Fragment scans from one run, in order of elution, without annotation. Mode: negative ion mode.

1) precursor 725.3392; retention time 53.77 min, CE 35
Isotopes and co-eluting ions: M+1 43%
(223.146,113) / (241.105,823) / (283.138,76) / (313.120,361) / (355.164,145) / (371.300,74) / (373.259,796) / (389.288,106) / (415.182,1000) / (426.525,93) / (517.305,780) / (519.378,87) / (535.239,562) / (680.610,156) / (681.405,125) / (694.476,227) / (706.483,441) / (707.474,420).

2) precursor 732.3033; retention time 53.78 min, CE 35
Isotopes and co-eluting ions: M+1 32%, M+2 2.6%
(405.282,42) / (524.410,160) / (714.295,1000).

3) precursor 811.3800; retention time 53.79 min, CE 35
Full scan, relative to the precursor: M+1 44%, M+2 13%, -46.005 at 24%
(454.449,114) / (468.502,91) / (485.513,84) / (580.396,212) / (581.812,183) / (582.636,98) / (635.909,84) / (679.385,193) / (765.184,323) / (766.489,177) / (767.401,369) / (774.668,107) / (780.513,211) / (781.508,208) / (789.986,118) / (792.475,234) / (793.490,1000) / (801.962,122).

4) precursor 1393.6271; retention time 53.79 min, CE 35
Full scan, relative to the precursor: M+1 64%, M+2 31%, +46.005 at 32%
(835.284,164) / (877.425,245) / (1025.459,175) / (1169.497,173) / (1187.479,834) / (1188.517,205) / (1205.532,585) / (1206.580,251) / (1229.513,325) / (1231.584,148) / (1247.505,1000) / (1248.496,216) / (1289.497,512) / (1333.518,720) / (1334.609,260) / (1351.522,884) / (1352.550,333) / (1375.449,349).

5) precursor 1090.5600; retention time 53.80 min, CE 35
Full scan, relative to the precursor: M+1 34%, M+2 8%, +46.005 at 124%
(589.351,181) / (657.545,1000) / (658.493,514) / (729.378,496) / (730.489,204) / (747.552,643) / (748.667,233) / (865.485,197) / (866.411,111) / (909.485,102) / (910.783,85) / (927.575,487) / (928.628,223) / (1027.537,304) / (1028.493,227) / (1045.789,115) / (1071.484,712) / (1072.505,841).

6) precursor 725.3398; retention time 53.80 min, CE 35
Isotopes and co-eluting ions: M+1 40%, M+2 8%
(223.099,116) / (241.174,953) / (313.128,234) / (355.210,99) / (371.402,118) / (373.200,724) / (389.355,177) / (415.232,1000) / (517.239,752) / (535.354,765) / (558.353,76) / (680.248,151) / (681.437,241) / (694.506,129) / (695.496,125) / (706.308,304) / (707.422,694) / (715.459,67).

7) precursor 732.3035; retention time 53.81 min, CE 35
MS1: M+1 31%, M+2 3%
(405.349,53) / (524.296,172) / (714.287,1000).

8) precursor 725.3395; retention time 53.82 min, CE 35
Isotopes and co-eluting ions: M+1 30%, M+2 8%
(223.102,125) / (241.163,895) / (283.165,98) / (313.112,218) / (355.031,110) / (371.362,120) / (373.225,782) / (389.357,204) / (415.297,940) / (499.142,143) / (517.232,1000) / (535.191,799) / (680.405,129) / (681.355,210) / (695.454,172) / (706.419,429) / (707.367,557) / (715.398,128).

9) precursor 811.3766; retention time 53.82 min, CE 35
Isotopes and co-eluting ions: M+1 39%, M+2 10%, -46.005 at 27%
(550.700,106) / (578.385,139) / (580.466,654) / (581.554,412) / (582.454,297) / (583.522,107) / (649.752,124) / (679.187,229) / (722.945,114) / (749.011,122) / (758.360,122) / (765.287,242) / (767.001,229) / (767.602,226) / (775.516,197) / (781.566,195) / (792.453,792) / (793.577,1000).

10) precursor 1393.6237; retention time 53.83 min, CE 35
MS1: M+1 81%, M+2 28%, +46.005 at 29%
(817.528,185) / (877.535,454) / (1033.395,220) / (1043.462,237) / (1169.472,216) / (1187.510,731) / (1188.585,222) / (1205.583,670) / (1206.693,205) / (1229.579,237) / (1247.510,999) / (1248.509,231) / (1289.468,433) / (1333.548,827) / (1334.613,254) / (1351.567,1000) / (1352.664,320) / (1375.509,389).

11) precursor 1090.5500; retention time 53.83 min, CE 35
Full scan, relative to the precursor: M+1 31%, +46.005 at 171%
(569.479,103) / (589.383,84) / (657.496,1000) / (658.510,222) / (729.408,432) / (730.518,229) / (747.379,404) / (748.582,162) / (865.539,280) / (866.627,222) / (927.530,457) / (928.583,212) / (1027.411,238) / (1028.423,192) / (1046.676,91) / (1068.216,139) / (1071.410,707) / (1072.691,660).

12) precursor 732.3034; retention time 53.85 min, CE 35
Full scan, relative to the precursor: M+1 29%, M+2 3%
(405.289,59) / (444.303,30) / (524.294,144) / (714.291,1000).

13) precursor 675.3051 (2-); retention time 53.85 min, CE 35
(299.270,104) / (315.185,138) / (330.474,111) / (390.298,94) / (451.265,113) / (461.403,1000) / (499.413,134) / (546.414,88) / (559.483,94) / (612.764,86) / (630.518,819) / (631.528,189) / (644.291,221) / (645.526,224) / (654.471,151) / (656.545,256) / (657.484,225) / (666.025,199).

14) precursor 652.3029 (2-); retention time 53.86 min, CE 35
(470.428,86) / (522.390,44) / (536.818,30) / (601.478,202) / (607.628,35) / (608.499,41) / (610.327,31) / (618.538,37) / (620.827,51) / (621.594,154) / (622.428,79) / (631.356,1000) / (633.340,91) / (634.360,111) / (927.860,33) / (1185.246,69) / (1186.042,37) / (1245.638,174).

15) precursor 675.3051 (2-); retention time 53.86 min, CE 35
(451.214,200) / (461.233,296) / (462.261,416) / (546.396,205) / (560.511,101) / (565.605,88) / (579.380,130) / (613.520,272) / (615.637,182) / (617.520,99) / (631.337,635) / (640.081,196) / (645.396,480) / (653.198,125) / (654.416,353) / (657.334,1000) / (658.432,189) / (666.109,174).

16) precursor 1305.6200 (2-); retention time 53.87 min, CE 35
(719.616,122) / (763.559,89) / (851.592,104) / (871.539,135) / (925.523,305) / (967.504,547) / (995.526,173) / (997.556,216) / (1009.562,364) / (1013.591,110) / (1105.647,94) / (1141.590,606) / (1159.499,799) / (1201.587,109) / (1245.609,736) / (1263.555,1000) / (1282.931,127) / (1287.582,601).

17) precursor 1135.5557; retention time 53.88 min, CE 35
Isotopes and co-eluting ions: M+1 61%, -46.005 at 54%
(339.056,270) / (401.101,292) / (628.331,351) / (707.295,415) / (724.442,938) / (735.797,487) / (748.199,317) / (758.462,522) / (774.451,308) / (818.576,418) / (872.349,435) / (911.454,261) / (959.535,280) / (1087.737,247) / (1091.086,569) / (1091.847,628) / (1115.329,396) / (1117.635,1000).

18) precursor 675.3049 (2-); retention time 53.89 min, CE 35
(242.195,149) / (333.316,234) / (451.219,135) / (461.397,958) / (536.362,98) / (545.399,149) / (546.353,263) / (613.261,116) / (615.601,112) / (630.438,1000) / (631.497,382) / (640.269,126) / (644.453,159) / (645.502,323) / (654.417,295) / (656.474,386) / (657.400,452) / (665.881,130).

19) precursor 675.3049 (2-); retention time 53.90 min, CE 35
(228.251,205) / (301.365,89) / (402.260,103) / (461.374,187) / (462.404,470) / (546.647,152) / (565.516,100) / (593.174,82) / (613.247,180) / (631.441,973) / (640.092,172) / (645.449,349) / (652.490,161) / (653.556,124) / (654.711,265) / (657.308,1000) / (658.433,116) / (665.740,200).

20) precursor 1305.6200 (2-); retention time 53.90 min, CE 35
(763.471,146) / (851.599,104) / (863.452,91) / (907.511,137) / (925.555,357) / (949.495,127) / (967.653,462) / (995.580,190) / (997.542,326) / (1009.511,216) / (1013.453,102) / (1141.541,750) / (1159.487,801) / (1201.565,124) / (1245.603,597) / (1263.529,1000) / (1286.479,88) / (1287.453,560).

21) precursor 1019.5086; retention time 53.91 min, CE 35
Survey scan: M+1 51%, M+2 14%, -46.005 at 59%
(594.538,192) / (630.407,115) / (672.763,126) / (690.500,91) / (707.490,87) / (720.532,88) / (725.727,182) / (754.186,107) / (846.346,98) / (873.534,88) / (948.574,149) / (957.359,185) / (974.674,302) / (975.767,98) / (988.938,177) / (989.701,124) / (999.733,174) / (1001.389,1000).

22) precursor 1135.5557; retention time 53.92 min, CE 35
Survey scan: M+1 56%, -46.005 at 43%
(521.247,343) / (638.521,335) / (730.859,335) / (737.769,394) / (748.201,318) / (804.424,555) / (810.443,410) / (864.795,343) / (910.546,669) / (1046.548,318) / (1063.900,618) / (1076.000,361) / (1087.027,547) / (1090.552,453) / (1091.578,534) / (1104.581,301) / (1117.130,1000) / (1117.807,820).

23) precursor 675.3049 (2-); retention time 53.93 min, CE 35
(276.787,166) / (281.172,160) / (334.165,141) / (389.321,172) / (451.269,272) / (461.452,755) / (499.571,153) / (546.243,202) / (573.872,178) / (615.383,271) / (627.495,168) / (630.353,1000) / (631.500,158) / (644.369,194) / (654.681,182) / (656.376,385) / (657.375,434) / (665.415,343).

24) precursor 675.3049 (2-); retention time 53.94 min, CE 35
(228.139,190) / (242.090,211) / (451.444,122) / (461.306,217) / (462.392,223) / (499.186,255) / (546.548,128) / (573.643,127) / (613.302,184) / (615.440,199) / (631.430,860) / (632.397,148) / (645.667,408) / (653.091,135) / (654.698,565) / (657.349,1000) / (658.444,222) / (666.188,195).

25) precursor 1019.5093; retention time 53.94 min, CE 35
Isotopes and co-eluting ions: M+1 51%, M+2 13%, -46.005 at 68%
(537.409,145) / (663.819,330) / (675.612,120) / (679.624,79) / (680.540,99) / (689.403,130) / (701.448,84) / (707.155,116) / (708.551,166) / (738.498,75) / (821.235,199) / (944.750,88) / (975.630,173) / (979.460,449) / (984.719,81) / (989.610,521) / (999.602,155) / (1001.555,1000).

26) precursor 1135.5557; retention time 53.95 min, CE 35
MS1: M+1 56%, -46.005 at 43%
(338.322,155) / (525.674,127) / (582.514,181) / (682.862,132) / (722.449,136) / (763.861,180) / (794.575,173) / (797.598,156) / (828.325,125) / (1002.458,203) / (1007.275,596) / (1021.787,134) / (1034.727,126) / (1074.604,143) / (1091.632,225) / (1092.463,167) / (1114.628,351) / (1118.786,1000).

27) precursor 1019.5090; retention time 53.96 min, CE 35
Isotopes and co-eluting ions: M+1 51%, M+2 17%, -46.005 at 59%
(563.420,397) / (571.546,372) / (591.507,1000) / (637.305,330) / (651.412,305) / (690.586,341) / (693.582,261) / (821.916,317) / (862.789,283) / (918.553,354) / (957.742,972) / (959.865,862) / (974.730,456) / (975.770,641) / (988.760,791) / (989.781,261) / (1001.462,467) / (1002.559,402).

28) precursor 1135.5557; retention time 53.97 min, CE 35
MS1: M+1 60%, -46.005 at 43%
(518.123,238) / (681.654,352) / (722.747,259) / (784.405,566) / (831.362,258) / (838.734,437) / (853.840,423) / (865.780,280) / (944.721,277) / (958.809,251) / (973.852,278) / (984.724,502) / (1005.060,700) / (1006.456,417) / (1091.614,730) / (1101.384,652) / (1116.484,1000) / (1117.524,302).

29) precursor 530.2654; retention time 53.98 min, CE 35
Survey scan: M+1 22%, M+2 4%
(188.965,69) / (244.189,100) / (284.142,339) / (298.264,36) / (300.296,42) / (302.190,1000) / (303.287,38) / (313.279,38) / (317.314,75) / (357.316,467) / (359.224,190) / (360.236,61) / (375.358,52) / (399.232,35) / (444.313,70) / (486.451,82) / (488.419,375) / (512.291,62).

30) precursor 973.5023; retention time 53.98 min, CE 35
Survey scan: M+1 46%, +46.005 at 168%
(453.493,65) / (471.388,69) / (473.490,161) / (504.404,85) / (541.404,1000) / (613.351,339) / (631.500,509) / (649.384,51) / (749.463,187) / (767.655,95) / (793.576,56) / (811.568,363) / (910.757,51) / (911.517,228) / (928.612,46) / (942.406,54) / (954.740,275) / (955.513,672).

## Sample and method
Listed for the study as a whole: food metagenome, blank sample
Acquired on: LTQ-FT (Thermo Fisher Scientific)
Sample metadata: organism: food metagenome; food: Natto
Data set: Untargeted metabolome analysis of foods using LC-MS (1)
